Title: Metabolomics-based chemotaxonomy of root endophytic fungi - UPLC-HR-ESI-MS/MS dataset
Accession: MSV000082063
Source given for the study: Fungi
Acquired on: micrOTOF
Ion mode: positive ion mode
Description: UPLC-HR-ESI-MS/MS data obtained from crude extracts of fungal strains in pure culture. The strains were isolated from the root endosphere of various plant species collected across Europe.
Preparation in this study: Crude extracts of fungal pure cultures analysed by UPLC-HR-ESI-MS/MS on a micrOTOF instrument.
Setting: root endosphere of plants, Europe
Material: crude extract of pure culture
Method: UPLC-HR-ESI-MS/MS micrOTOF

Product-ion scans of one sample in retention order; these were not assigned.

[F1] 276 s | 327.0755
135.0701 999
117.0622 898
135.0775 863
117.0553 745
105.0464 677
135.0627 660
183.0895 660
129.0638 626
163.0700 626
163.0619 610
105.0399 593
110.0916 593
121.0605 576
149.0624 576
217.0796 576
117.0690 559
184.9937 559
309.0278 559
105.0724 525
204.0862 525
107.0739 508
127.0372 508
204.0771 508
103.0511 491
163.0538 491
279.0242 491
127.0300 474
129.0710 474

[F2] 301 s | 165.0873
95.0817 999
136.0240 940
115.0711 881
95.0879 823
123.0321 823
103.0511 588
95.0755 529
95.0941 382

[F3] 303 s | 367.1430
107.0805 999
187.0639 868
165.0876 833
181.0842 583
164.0691 523
166.0928 511
223.0906 476
197.1153 428
304.1238 428
109.0943 404
166.1337 404
167.1586 392
114.0854 369
245.1135 357
257.2007 357
116.0885 345
109.0081 333
153.1139 333
224.1638 333
147.0917 321
201.9687 321
223.0621 321

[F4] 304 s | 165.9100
95.0879 999
95.0817 740
95.0569 684
95.0941 592
95.0507 574
95.0631 407
95.0755 314
95.0445 259
95.1003 240
97.8826 166
97.8763 148

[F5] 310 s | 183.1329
102.1248 999
102.1312 913
95.0817 582
102.1184 543
95.0879 519
102.1377 409
95.0941 338
95.0755 322
120.0634 322
119.0772 307
120.0703 275
103.0511 244
134.0902 244
136.0462 244
119.0703 236
109.0214 220
121.0955 220
95.0507 212
109.0280 212
121.1025 212
95.1003 197
119.0841 197
100.9282 189
103.0576 189
136.0536 173
134.0829 165
95.0445 157
120.0564 157

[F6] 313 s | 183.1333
102.1248 999
95.0817 307
109.0611 294
95.0879 242
127.0372 242
105.0724 209
112.9891 209
144.0573 209
97.0987 189
95.0755 176
97.9643 176
147.0455 163
97.0925 157
97.9580 144
97.9706 104

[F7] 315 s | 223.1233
121.0745 999
97.9706 864
132.0536 837
213.0097 810
105.0724 783
132.0901 756
97.9768 729
129.0638 729
177.0727 675
119.0842 648
173.0561 621
149.0934 567
97.9643 432
155.9005 432

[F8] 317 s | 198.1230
142.0596 999
115.0507 467
143.0681 325
107.0476 162
123.0814 162
95.0817 152
129.0638 147
150.0877 132
165.0876 132
168.0383 127
168.0795 127
135.0332 122
95.0755 117
115.0098 117
105.0269 107

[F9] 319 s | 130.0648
125.1545 999

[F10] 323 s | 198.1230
105.0659 999
95.0817 617
95.0755 580
142.0671 580
147.1071 521
119.0842 397
154.0741 345
95.0879 338
107.0805 264
95.0693 228
133.0919 228
95.0445 213
145.1035 213
95.0383 191
107.0476 184
131.0774 184
167.0190 176
116.0543 169
117.0553 169

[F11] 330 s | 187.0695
136.0981 999
144.0955 847
95.0879 803
104.0593 782
133.0626 782
120.0773 652
96.0876 630
171.2063 608
115.0439 586
95.0941 565
103.0511 565
95.0817 543
96.0938 543
113.9566 456
96.0813 326

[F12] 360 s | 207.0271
95.0879 999
125.0764 999
147.1380 942
99.9734 913
104.0658 913
104.0593 828
95.0941 742
125.0693 742
147.1303 685
99.9671 628
120.0703 599
125.0835 599
99.9798 571
95.0817 542
120.0773 542
147.1457 542
104.0723 485
180.9731 485
180.9817 371

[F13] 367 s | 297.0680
119.0772 999
105.0724 686
95.0941 481
95.0879 385
110.1049 373
207.1096 373
135.1071 361
133.0993 337
150.0955 325
221.0558 325
142.0747 301
95.1003 289
149.0082 277
261.1782 277
118.0745 253
199.0818 253
206.9725 253

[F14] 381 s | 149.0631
117.0828 999
107.0805 717
147.1072 230

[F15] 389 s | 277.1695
102.1249 999
102.1313 828
102.1184 580
102.1377 392
120.0773 372
120.0703 352
95.0817 278
109.1010 238
95.0879 231
120.0843 194
95.0755 178
102.1120 178
109.1076 178
109.0943 174
120.0634 151
183.0466 134
95.0941 121
163.0863 117
163.0944 114
102.0992 111
118.9387 111
99.0421 107
113.0904 97
111.0734 94
133.0993 94
183.0552 94
217.1545 94
96.0876 90

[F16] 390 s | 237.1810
95.0817 999
95.0879 858
107.0805 660
95.0755 612
109.1010 563
105.0659 537
95.0941 422
119.0772 405
102.1249 396
133.0993 370
121.1025 334
149.0237 277
149.1245 273
122.1040 216
110.1050 180
123.0814 176
110.0650 172
95.0693 158

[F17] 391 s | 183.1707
102.1249 999
103.0447 487
116.9729 356
105.0659 330
107.0411 330
95.0879 295
155.0770 295
154.0584 261
96.0814 252
115.0439 226
95.0817 217
123.0251 217
96.0751 209
95.0941 191
153.1296 182

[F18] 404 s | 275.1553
106.0709 999
107.0805 580
136.1203 563
120.0843 546
121.1025 504
119.0842 495
134.1050 410
135.0923 410
167.0765 359
113.0567 350
148.1180 350
115.9790 299
135.1145 282
109.0944 273
137.1225 256
110.0650 239
122.0970 239
145.0653 239

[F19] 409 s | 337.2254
95.0817 999
95.0879 999
95.0941 934
105.0659 803
121.0955 803
173.1313 739
133.0993 717
97.0988 695
136.9292 695
150.0955 695
95.1003 673
124.0557 652
207.0000 652
141.1301 630
105.0594 608
97.1050 586
136.9218 586
163.0377 586
206.9909 586
122.0970 565
133.1066 565
136.1203 565
150.1033 565
95.0755 543
121.0885 543
211.1231 543
124.0628 521
141.0697 521

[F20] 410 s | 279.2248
102.1313 999
102.1249 924
105.0725 808
95.0817 786
105.0659 776
95.0879 574
201.0402 531
201.0492 531
95.0755 500
102.1377 478
105.0790 425
114.0787 383
105.0594 372
114.0854 351
102.1184 340
114.0719 340
114.0922 340
255.0968 330
95.0446 298
121.1095 298
192.8939 298
98.9790 287
140.9189 287
255.0866 287
117.0691 276
155.0058 276
155.0137 266
160.9844 266

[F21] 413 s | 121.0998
106.7063 999
106.6997 666

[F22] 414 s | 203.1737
95.0817 999
95.0879 719
119.0842 706
95.0755 630
105.0659 630
107.0937 325
95.0941 312
113.0364 299
109.1010 261
131.0920 248
119.0565 223
148.1180 191
115.0575 172
171.1066 165
106.0709 146
143.0834 140
145.1036 134
159.1043 134

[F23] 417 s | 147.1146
117.0897 999
107.0805 845
117.0691 692
106.0709 589

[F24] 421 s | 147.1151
131.0775 999
131.0702 954
131.0847 545
131.0629 363

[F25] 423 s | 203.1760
105.0660 999
133.0993 619
119.0842 392
95.0879 295
107.0805 238
121.0466 227
95.0941 204
95.0817 199
108.0818 193
120.0843 187
148.1257 187
135.0850 170
102.9351 165
109.0944 165
123.0180 165
96.0814 159
98.9474 153
145.0959 153
131.0847 148
133.0700 148

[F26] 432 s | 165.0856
104.0594 999
115.0507 704
106.0382 461
133.0261 423
103.0576 346
97.9455 333
97.9517 307
116.0611 307
107.0411 269
122.0479 256
105.0594 218

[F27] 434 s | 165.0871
103.0512 999
128.0558 593
105.0660 474
104.0594 457
116.0680 356

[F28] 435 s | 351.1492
117.0897 999
165.0713 872
163.1107 829
163.1026 786
120.0704 765
117.0828 744
125.9658 744
165.0795 744
120.0634 723
146.0922 659
95.0879 638
95.0817 617
172.1134 617
102.1313 595
117.0966 595
98.0083 574
119.0773 574
146.0845 574
172.1050 574
125.8803 553
166.0847 553
125.9729 531
198.0885 531
211.0862 531
125.8874 510
211.0954 489
119.0842 468
242.9211 468

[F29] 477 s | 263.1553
102.1249 999
95.0817 715
135.1145 703
95.0879 654
109.0944 604
112.0864 530
154.0663 506
183.0811 419
95.0756 382
104.0335 382
161.1537 358
135.0776 333
95.0941 321
156.0910 308
119.0842 284
129.0783 284
148.9075 271

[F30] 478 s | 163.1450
104.0594 999
102.0479 786
115.0508 701
97.0300 404
97.0237 383
125.1119 255
155.8848 255
97.0362 213

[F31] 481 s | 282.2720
95.0817 999
95.0879 706
107.0871 650
95.0756 619
107.0806 491
145.1036 460
105.0530 452
105.0464 444
107.0937 444
105.0790 412
105.0725 396
131.0775 389
128.0558 380
131.0848 380
105.0595 365
128.0486 357
109.0612 349
123.0815 349
123.0744 341
232.1353 341
95.0384 333
105.0660 333
145.0960 333
145.1113 333
109.0678 317
95.0941 293
135.0776 293
232.1450 285

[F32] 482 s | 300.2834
109.1010 999
145.0883 774
133.0993 596
117.1035 580
149.1401 580
173.1314 564
121.1025 516
254.2759 500
183.9759 483
208.9876 467
122.0830 419
183.0897 403
202.9900 354
105.0660 338
194.1573 338

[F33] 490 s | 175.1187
119.0704 999
160.0992 964
109.0944 896
105.0399 792

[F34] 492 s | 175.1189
124.9841 999
124.9912 833
95.0446 749
95.0879 721
117.0691 721
103.0512 638
160.0912 611
95.0817 583
117.0622 583
160.0992 555
95.0508 527
103.0576 527
124.9770 527
95.0384 472
95.0941 389
117.0760 389

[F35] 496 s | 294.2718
97.0988 999
100.9474 972
102.0158 972
166.0438 972
102.0222 918
105.0595 891
105.0660 891
108.0818 891
110.0583 864
251.1964 864
97.9895 837
115.9517 837
156.9728 837
170.1775 810
107.0937 783
115.9586 783
166.0520 783
170.1692 783
97.1051 756
100.9410 756
105.0530 756
105.0725 756
108.0752 729
163.1026 729
163.1107 729
97.9958 675
98.0586 648
107.0871 648

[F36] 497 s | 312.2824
95.0879 999
95.0817 930
102.1313 907
107.0871 695
95.0941 655
105.0660 614
97.0612 534
109.0944 482
123.1167 471
95.0756 431
97.0550 413
119.0912 368
97.0675 321
149.1246 321
133.0993 304
147.1149 293
276.2518 293
95.1003 230
100.0751 207
178.1647 207

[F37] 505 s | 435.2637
411.6639 999
411.6896 916
411.7670 833
109.1010 728
165.0877 645
97.0988 614
107.0806 614
113.0567 583
97.0925 541
375.2533 541
376.2382 500
121.1026 468
137.0853 468
205.1948 458
133.0993 437
135.1071 427
263.1115 395
125.0480 385
161.1134 364
233.0943 364
133.0774 354
100.0179 343
212.1209 343

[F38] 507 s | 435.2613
375.2410 999
411.6639 959
375.2287 775
109.0944 727
375.2533 719
109.1010 695
110.1050 671
110.0983 480
411.6896 480
110.1117 448
108.0818 440
98.1027 416
109.0878 416
411.7670 416
109.1077 400
135.0924 392
375.2164 360
125.0622 352
135.0998 328
272.1923 320
135.0850 312
108.0884 304
375.2656 296
98.0964 288
125.0693 288
98.1090 280
108.0752 280
125.0551 280

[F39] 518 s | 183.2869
102.1249 999
95.0818 780
102.1185 746
95.0880 696
102.1313 696
95.0756 449
95.0941 376
102.1121 264
102.1377 247
159.0322 196
159.0403 191
95.1003 123
96.9612 123
133.1287 123
133.1360 118
95.0694 112
98.9664 112
98.9600 107
96.9674 101
159.0483 95
107.0674 84
159.0242 84
107.0609 79

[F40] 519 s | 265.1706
95.0880 999
95.0818 834
95.0941 650
98.9853 567
102.1249 520
98.9790 508
102.1313 443
109.1010 414
107.0740 384
109.0944 372
102.1185 349
102.1377 325
95.0756 319
107.0806 319
109.0878 290
98.9916 284
95.1003 266
109.1077 236
98.1090 219
107.0674 207
184.1655 207
149.0238 195
115.9517 189
182.9608 189
98.1153 183
98.9727 171
108.0884 171
145.0883 171

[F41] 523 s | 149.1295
105.0660 999
105.0725 912
105.0595 478
105.0790 434
125.1546 348

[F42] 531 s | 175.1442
106.0709 999
110.0784 970
107.0806 823
128.1133 793
111.0801 705
131.0993 646
114.0923 617
145.0578 617
137.0184 558

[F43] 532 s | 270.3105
109.1010 999
102.1249 799
119.0842 704
105.0660 484
169.9456 442
270.3095 421
133.0920 389
202.1855 379
120.0217 368
159.1124 358
149.1323 326
138.1358 305
98.0775 294
129.0495 284
123.1097 273
127.9768 273
95.0880 252
120.0913 252
95.0818 242

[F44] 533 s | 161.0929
105.0595 999
103.0512 833
145.0578 721
155.8848 222

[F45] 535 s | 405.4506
107.0806 999
147.1149 707
111.0400 508
134.0977 508
110.1050 362
133.0994 356
97.0988 327
122.0970 315
100.0815 304
133.0701 286
193.1145 286
108.0818 257
97.0926 251
100.0878 251
105.0725 251
98.1027 245
95.0880 240
119.0912 234
125.1190 228
152.1568 228
175.1092 228
97.1051 210

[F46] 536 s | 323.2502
107.0872 999
107.0806 900
133.0994 730
107.0937 581
95.0941 517
109.1010 517
95.0880 510
133.1067 503
133.0920 475
95.0818 460
97.0988 460
109.0944 453
123.1167 418
135.1145 418
95.1003 404
135.1219 397
107.0740 369
97.0926 361
123.1097 361
149.1323 361
109.1077 347
149.1246 347
145.0960 326
225.1540 319
95.0756 305
145.0883 305
281.8641 298
156.0434 283

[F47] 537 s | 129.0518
125.0977 999

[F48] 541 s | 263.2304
95.0818 999
102.1249 895
95.0880 759
123.1097 603
95.0756 583
119.0842 395
95.0942 343
109.0944 323
161.1215 312
185.0802 312
111.1136 302
159.1124 239
137.0853 229

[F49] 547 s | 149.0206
120.0774 999
97.9644 966
106.0513 866
106.0447 799
120.0704 799
97.9581 733
97.9706 533
106.0578 533
120.0843 533
106.0382 300

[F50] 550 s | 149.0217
107.9828 999
107.9762 908

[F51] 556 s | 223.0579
190.9934 999
191.0022 793
190.9846 630
207.0275 543
207.0367 532
207.0184 358
191.0109 348
126.9729 326
134.0021 315
148.9463 304
190.9758 304
207.0458 304
95.0756 293
126.9657 282
107.0806 271
134.0095 261
162.9810 261
105.0725 239
106.0709 239
137.0854 239
148.9540 239
190.9671 239
96.0876 228
126.9801 228
95.0818 217
97.9392 217
100.9346 217
134.0903 217
